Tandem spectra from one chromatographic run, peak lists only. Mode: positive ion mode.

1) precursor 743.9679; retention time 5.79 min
strong (>30%): 227.1987 741.4788 741.9781
medium (5-30%): 133.0847 228.2022 287.1465 421.3353 702.9156 732.9650 733.4628 735.4479 735.9439 736.4476 741.4168

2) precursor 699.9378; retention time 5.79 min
strong (>30%): 227.1999 697.4519 697.9556 699.9288
medium (5-30%): 133.0868 134.0885 177.1102 228.2029 261.1293 688.9430 689.4379 691.4137 691.9233 692.4174

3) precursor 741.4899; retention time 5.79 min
strong (>30%): 227.1994 741.4791
medium (5-30%): 133.0862 177.1135 195.1156 228.2034 287.1463 443.2943 481.2776 732.9633 733.4624 733.9650 735.9383 738.4284

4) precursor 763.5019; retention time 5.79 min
strong (>30%): 227.1995 763.4934
medium (5-30%): 133.0851 228.2025 287.1444 331.1779 481.2574 665.4482 724.9256 754.9769 755.4835 755.9791 757.4623 757.9511

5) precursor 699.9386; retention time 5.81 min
strong (>30%): 227.1994 697.4540 697.9549 699.9312
medium (5-30%): 133.0853 228.2010 437.2280 481.2629 688.9442 689.4422 691.4141 691.9219 692.4201 692.9237

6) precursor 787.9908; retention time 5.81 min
strong (>30%): 227.1990 785.5037 786.0063
medium (5-30%): 111.0438 133.0856 137.0601 228.2036 243.1258 481.2702 776.9913 777.9872 779.4634
weak (<5%): 195.1188 777.4990

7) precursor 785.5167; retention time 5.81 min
strong (>30%): 227.1986 785.5056
medium (5-30%): 133.0837 177.1083 228.2038 331.1765 437.2259 636.3630 746.9308 776.9963 777.4834
weak (<5%): 113.0586 349.1819 779.4604

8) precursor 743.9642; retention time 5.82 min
strong (>30%): 227.1988 741.4772
medium (5-30%): 133.0853 183.1709 199.0995 228.2022 287.1454 592.3436 732.9678 733.4703 735.4337 741.9820
weak (<5%): 419.2318 569.3265

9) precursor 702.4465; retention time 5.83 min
strong (>30%): 227.1993 699.9265 700.4307
medium (5-30%): 133.0840 228.2032 437.2367 658.4058 691.4208 691.9199 698.4506 698.9527 699.3921 700.5200 700.9337

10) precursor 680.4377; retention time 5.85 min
strong (>30%): 227.1989
medium (5-30%): 133.0833 228.2039 229.2093 253.2105 333.1721 355.1473 580.3575 669.4030 669.9066 677.3882 677.9142 678.4165 678.9199

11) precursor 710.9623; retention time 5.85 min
strong (>30%): 227.1989
medium (5-30%): 133.0863 199.0958 287.1487 366.1486 598.6647 606.4341 607.0414 627.3958 631.1262 702.2350 708.4481 708.9257 709.4548

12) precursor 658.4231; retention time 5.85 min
strong (>30%): 227.2000 656.3989
medium (5-30%): 133.0845 228.2035 253.2064 333.1718 349.1317 367.1369 579.3445 647.8724 647.9045 655.3629 655.8969 656.9105

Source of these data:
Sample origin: Homo sapiens
MS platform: maXis
Preparation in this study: Skin swab extracts analysed by LC-MS/MS on a Bruker maXis qTOF; reference samples (standards, microbial cultures) run in the same way.
Study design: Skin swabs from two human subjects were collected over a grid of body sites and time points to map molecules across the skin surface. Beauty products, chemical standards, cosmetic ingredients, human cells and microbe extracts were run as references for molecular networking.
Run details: material: skin swab
Dataset: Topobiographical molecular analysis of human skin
